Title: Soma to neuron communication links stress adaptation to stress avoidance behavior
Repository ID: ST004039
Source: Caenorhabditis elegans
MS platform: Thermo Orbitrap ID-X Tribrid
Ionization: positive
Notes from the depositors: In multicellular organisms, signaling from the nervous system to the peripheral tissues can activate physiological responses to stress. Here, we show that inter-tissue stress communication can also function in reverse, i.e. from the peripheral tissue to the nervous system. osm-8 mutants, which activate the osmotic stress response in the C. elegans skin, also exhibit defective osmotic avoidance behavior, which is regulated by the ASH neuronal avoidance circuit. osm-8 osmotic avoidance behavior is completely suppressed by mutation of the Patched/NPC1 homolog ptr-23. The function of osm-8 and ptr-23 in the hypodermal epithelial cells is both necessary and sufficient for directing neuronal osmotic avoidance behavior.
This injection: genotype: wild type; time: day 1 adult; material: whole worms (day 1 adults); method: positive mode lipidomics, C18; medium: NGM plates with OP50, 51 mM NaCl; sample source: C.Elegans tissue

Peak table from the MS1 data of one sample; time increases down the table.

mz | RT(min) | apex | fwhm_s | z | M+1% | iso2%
298.0969 | 0.64 | 2.1e6 | 8 | 1 | 11 | -
388.2542 | 0.64 | 1.8e6 | 8 | 1 | 19 | -
432.2803 | 0.64 | 1.8e6 | 8 | - | - | -
283.1752 | 0.64 | 1.7e6 | 8 | - | - | -
344.2279 | 0.64 | 1.6e6 | 8 | 1 | 15 | -
476.3066 | 0.64 | 1.4e6 | 8 | 1 | 44 | -
284.1606 | 0.64 | 1.0e6 | 8 | - | - | -
327.2015 | 0.64 | 8.2e5 | 8 | - | - | -
574.2859 | 0.64 | 5.1e5 | 8 | - | - | -
652.4117 | 0.64 | 4.9e5 | 8 | - | - | -
256.0929 | 0.64 | 4.2e5 | 6 | - | - | -
426.2336 | 0.64 | 2.1e5 | 11 | - | - | -
419.1449 | 0.64 | 2.1e5 | 6 | - | - | -
269.1372 | 0.64 | 2.0e5 | 11 | - | - | -
267.1955 | 0.64 | 1.8e5 | 9 | - | - | -
416.2279 | 0.67 | 1.4e6 | 6 | 1 | 20 | -
520.3329 | 0.67 | 1.2e6 | 8 | 1 | 22 | -
564.3593 | 0.67 | 9.5e5 | 8 | - | - | -
300.2017 | 0.67 | 7.4e5 | 8 | - | - | -
399.1552 | 0.67 | 7.3e5 | 9 | - | - | -
608.3854 | 0.67 | 6.8e5 | 8 | - | - | -
257.1973 | 0.67 | 4.2e5 | 8 | - | - | -
371.2276 | 0.67 | 3.2e5 | 6 | - | - | -
377.1458 | 0.67 | 3.2e5 | 9 | - | - | -
696.4378 | 0.67 | 3.1e5 | 6 | - | - | -
343.2339 | 0.67 | 2.3e5 | 11 | - | - | -
328.2330 | 0.67 | 2.2e5 | 8 | - | - | -
282.0973 | 0.67 | 2.2e5 | 9 | - | - | -
282.2275 | 0.70 | 1.7e6 | 8 | 1 | 13 | 18
267.2431 | 0.70 | 1.5e6 | 8 | - | - | -
326.2537 | 0.70 | 8.9e5 | 6 | - | - | -
349.1833 | 0.70 | 7.1e5 | 8 | - | - | -
393.2095 | 0.70 | 6.7e5 | 8 | - | - | -
437.2357 | 0.70 | 6.4e5 | 6 | - | - | -
255.2431 | 0.70 | 6.2e5 | 5 | - | - | -
356.2698 | 0.70 | 5.7e5 | 8 | - | - | -
266.2326 | 0.70 | 5.4e5 | 12 | - | - | -
257.2223 | 0.70 | 4.8e5 | 9 | - | - | -
270.2177 | 0.70 | 4.5e5 | 9 | - | - | -
350.1809 | 0.70 | 4.1e5 | 11 | - | - | -
262.2377 | 0.70 | 4.0e5 | 6 | - | - | -
361.2276 | 0.70 | 4.0e5 | 6 | - | - | -
269.2223 | 0.70 | 3.9e5 | 14 | - | - | -
461.2578 | 0.70 | 3.8e5 | 18 | - | - | -
481.2619 | 0.70 | 3.6e5 | 6 | - | - | -
558.3424 | 0.70 | 2.8e5 | 23 | - | - | -
253.1910 | 0.70 | 2.2e5 | 20 | - | - | -
499.4007 | 0.70 | 2.1e5 | 6 | - | - | -
310.2589 | 0.70 | 2.1e5 | 9 | - | - | -
479.3062 | 0.70 | 2.0e5 | 11 | - | - | -
532.3269 | 0.72 | 2.0e6 | 8 | 1 | 30 | -
518.3113 | 0.72 | 1.7e6 | 6 | 1 | 25 | -
513.2959 | 0.72 | 1.5e6 | 6 | 1 | 25 | -
514.3163 | 0.72 | 1.2e6 | 9 | 1 | 45 | -
305.1571 | 0.72 | 1.2e6 | 8 | - | - | -
321.1310 | 0.72 | 1.0e6 | 9 | - | - | -
409.1835 | 0.72 | 9.9e5 | 6 | - | - | -
453.2095 | 0.72 | 9.8e5 | 9 | - | - | -
365.1572 | 0.72 | 9.8e5 | 6 | - | - | -
541.3273 | 0.72 | 8.5e5 | 6 | - | - | -
616.3845 | 0.72 | 7.9e5 | 8 | - | - | -
602.3689 | 0.72 | 5.8e5 | 9 | - | - | -
261.1308 | 0.72 | 5.8e5 | 8 | - | - | -
271.2380 | 0.72 | 5.2e5 | 8 | - | - | -
314.1962 | 0.72 | 4.0e5 | 11 | - | - | -
253.2274 | 0.72 | 4.0e5 | 9 | - | - | -
586.3480 | 0.72 | 2.8e5 | 9 | - | - | -
561.3168 | 0.72 | 1.9e5 | 6 | - | - | -
266.1475 | 0.75 | 1.9e6 | 6 | - | - | -
252.1318 | 0.75 | 1.8e6 | 6 | - | - | -
280.1632 | 0.75 | 1.3e6 | 6 | - | - | -
296.1370 | 0.75 | 8.5e5 | 9 | - | - | -
277.1047 | 0.75 | 6.3e5 | 6 | - | - | -
258.2427 | 0.75 | 3.9e5 | 11 | - | - | -
251.1264 | 0.75 | 2.6e5 | 11 | - | - | -
385.3431 | 0.75 | 1.9e5 | 14 | - | - | -
272.1968 | 0.77 | 1.5e6 | 6 | - | - | -
585.3747 | 0.77 | 1.2e6 | 8 | 1 | 45 | -
329.0633 | 0.77 | 8.8e5 | 8 | - | - | -
313.0895 | 0.77 | 8.2e5 | 9 | - | - | -
272.2584 | 0.77 | 5.7e5 | 9 | - | - | -
295.2129 | 0.77 | 3.8e5 | 12 | - | - | -
285.2536 | 0.77 | 3.3e5 | 11 | - | - | -
315.2042 | 0.77 | 2.7e5 | 8 | - | - | -
295.2379 | 0.77 | 1.9e5 | 12 | - | - | -
265.2274 | 0.77 | 1.8e5 | 11 | - | - | -
362.7590 | 0.80 | 1.7e6 | 8 | 2 | 50 | -
529.3847 | 0.80 | 1.3e6 | 8 | 1 | 24 | -
317.2098 | 0.80 | 9.1e5 | 6 | - | - | -
314.2327 | 0.80 | 8.8e5 | 8 | - | - | -
300.2170 | 0.80 | 7.8e5 | 6 | - | - | -
308.1340 | 0.80 | 7.7e5 | 6 | - | - | -
427.1863 | 0.80 | 6.9e5 | 6 | 1 | 31 | -
270.2428 | 0.80 | 6.7e5 | 9 | - | - | -
278.1857 | 0.80 | 6.2e5 | 11 | 2 | 52 | -
267.1802 | 0.80 | 5.6e5 | 12 | - | - | -
386.2902 | 0.80 | 5.5e5 | 9 | - | - | -
268.2118 | 0.80 | 5.4e5 | 15 | - | - | -
267.1564 | 0.80 | 5.4e5 | 8 | - | - | -
284.1856 | 0.80 | 5.0e5 | 17 | - | - | -
298.2013 | 0.80 | 4.7e5 | 17 | - | - | -
291.1073 | 0.80 | 4.5e5 | 6 | - | - | -
374.2537 | 0.80 | 4.3e5 | 8 | - | - | -
353.2184 | 0.80 | 4.2e5 | 6 | - | - | -
504.2804 | 0.80 | 3.4e5 | 21 | - | - | -
283.2380 | 0.80 | 3.1e5 | 12 | - | - | -
560.3220 | 0.80 | 3.0e5 | 9 | - | - | -
274.2013 | 0.80 | 2.8e5 | 20 | - | - | -
259.2017 | 0.80 | 2.4e5 | 15 | - | - | -
281.2224 | 0.80 | 2.3e5 | 9 | - | - | -
313.2487 | 0.80 | 1.9e5 | 14 | - | - | -
309.1684 | 0.80 | 1.9e5 | 24 | - | - | -
393.2498 | 0.82 | 1.6e6 | 6 | - | - | -
260.2220 | 0.82 | 1.2e6 | 6 | - | - | -
629.4009 | 0.82 | 1.2e6 | 8 | - | - | -
273.1670 | 0.82 | 7.9e5 | 8 | - | - | -
362.2539 | 0.82 | 6.9e5 | 9 | - | - | -
724.5106 | 0.82 | 6.4e5 | 8 | 1 | 50 | -
630.3751 | 0.82 | 6.0e5 | 9 | 1 | 34 | -
386.2538 | 0.82 | 4.8e5 | 11 | - | - | -
372.2744 | 0.82 | 4.1e5 | 23 | - | - | -
288.2169 | 0.82 | 3.4e5 | 15 | - | - | -
290.2326 | 0.82 | 3.2e5 | 5 | - | - | -
536.3807 | 0.82 | 2.9e5 | 9 | - | - | -
284.2584 | 0.82 | 2.8e5 | 14 | - | - | -
604.4068 | 0.82 | 2.7e5 | 11 | - | - | -
274.2377 | 0.82 | 2.7e5 | 17 | - | - | -
342.2274 | 0.82 | 2.5e5 | 20 | - | - | -
299.2442 | 0.82 | 2.3e5 | 6 | - | - | -
251.1853 | 0.85 | 2.0e6 | 8 | - | - | -
643.4166 | 0.85 | 1.2e6 | 11 | 1 | 34 | -
258.2063 | 0.85 | 9.2e5 | 12 | 1 | 19 | -
399.1550 | 0.85 | 8.3e5 | 8 | - | - | -
503.3208 | 0.85 | 7.6e5 | 8 | - | - | -
302.2326 | 0.85 | 6.4e5 | 9 | - | - | -
256.2271 | 0.85 | 6.3e5 | 12 | - | - | -
322.2120 | 0.85 | 6.0e5 | 6 | - | - | -
297.1420 | 0.85 | 5.1e5 | 8 | - | - | -
385.1767 | 0.85 | 4.6e5 | 9 | - | - | -
363.1947 | 0.85 | 4.3e5 | 6 | - | - | -
610.3808 | 0.85 | 4.2e5 | 6 | - | - | -
289.1411 | 0.85 | 3.2e5 | 9 | - | - | -
638.3906 | 0.85 | 3.0e5 | 8 | - | - | -
260.1856 | 0.85 | 2.8e5 | 18 | - | - | -
345.1843 | 0.85 | 2.4e5 | 6 | - | - | -
618.4226 | 0.85 | 2.4e5 | 8 | - | - | -
430.2801 | 0.85 | 2.1e5 | 15 | - | - | -
369.2271 | 0.85 | 1.8e5 | 14 | - | - | -
257.1857 | 0.85 | 1.8e5 | 20 | - | - | -
460.2543 | 0.87 | 2.0e6 | 18 | - | - | -
252.2169 | 0.87 | 1.1e6 | 8 | - | - | -
743.4325 | 0.87 | 8.2e5 | 9 | 1 | 40 | -
406.7852 | 0.87 | 6.3e5 | 9 | 2 | 42 | -
456.7931 | 0.87 | 5.6e5 | 8 | 2 | 54 | -
347.2481 | 0.87 | 4.3e5 | 8 | - | - | -
286.2377 | 0.87 | 3.6e5 | 21 | - | - | -
256.1907 | 0.87 | 3.5e5 | 12 | - | - | -
266.2115 | 0.87 | 2.7e5 | 9 | - | - | -
274.1650 | 0.87 | 2.6e5 | 20 | - | - | -
270.2791 | 0.87 | 2.4e5 | 6 | - | - | -
265.1430 | 0.87 | 2.3e5 | 20 | - | - | -
256.2089 | 0.90 | 5.6e5 | 8 | - | - | -
264.1958 | 0.90 | 4.9e5 | 12 | - | - | -
293.2111 | 0.90 | 3.8e5 | 21 | - | - | -
257.1747 | 0.90 | 3.2e5 | 18 | - | - | -
409.2807 | 0.90 | 3.2e5 | 8 | - | - | -
812.5628 | 0.90 | 3.1e5 | 15 | 1 | 66 | -
508.2664 | 0.90 | 3.1e5 | 6 | - | - | -
281.1748 | 0.90 | 3.1e5 | 20 | - | - | -
306.2064 | 0.90 | 3.0e5 | 15 | - | - | -
298.2376 | 0.90 | 2.8e5 | 15 | - | - | -
284.2220 | 0.90 | 2.2e5 | 15 | - | - | -
342.3002 | 0.90 | 1.9e5 | 21 | - | - | -
954.4974 | 0.90 | 1.8e5 | 15 | - | - | -
315.1800 | 0.90 | 1.8e5 | 11 | - | - | -
372.2380 | 0.90 | 1.7e5 | 14 | - | - | -
330.2275 | 0.92 | 2.0e6 | 6 | 1 | 16 | -
511.4104 | 0.92 | 1.2e6 | 9 | 1 | 36 | -
272.2220 | 0.92 | 6.6e5 | 15 | 1 | 17 | -
253.1798 | 0.92 | 6.5e5 | 23 | - | - | -
328.2482 | 0.92 | 5.6e5 | 8 | 1 | 31 | -
271.1903 | 0.92 | 4.4e5 | 15 | - | - | -
316.2481 | 0.92 | 4.3e5 | 20 | - | - | -
297.2061 | 0.92 | 3.8e5 | 38 | - | - | -
328.2118 | 0.92 | 3.7e5 | 21 | - | - | -
250.1802 | 0.92 | 3.6e5 | 8 | - | - | -
295.1904 | 0.92 | 3.6e5 | 15 | - | - | -
362.1809 | 0.92 | 3.5e5 | 8 | - | - | -
256.8505 | 0.92 | 3.4e5 | 11 | - | - | -
254.2115 | 0.92 | 2.9e5 | 18 | - | - | -
276.1594 | 0.92 | 2.7e5 | 8 | - | - | -
359.2065 | 0.92 | 2.4e5 | 17 | - | - | -
311.1852 | 0.92 | 2.2e5 | 12 | - | - | -
348.2017 | 0.92 | 2.0e5 | 14 | - | - | -
327.2165 | 0.92 | 2.0e5 | 21 | - | - | -
412.3059 | 0.92 | 1.9e5 | 12 | - | - | -
361.2639 | 0.92 | 1.8e5 | 11 | - | - | -
301.1645 | 0.92 | 1.8e5 | 20 | - | - | -
434.7799 | 0.95 | 9.6e5 | 8 | 2 | 50 | -
316.2384 | 0.95 | 8.3e5 | 8 | - | - | -
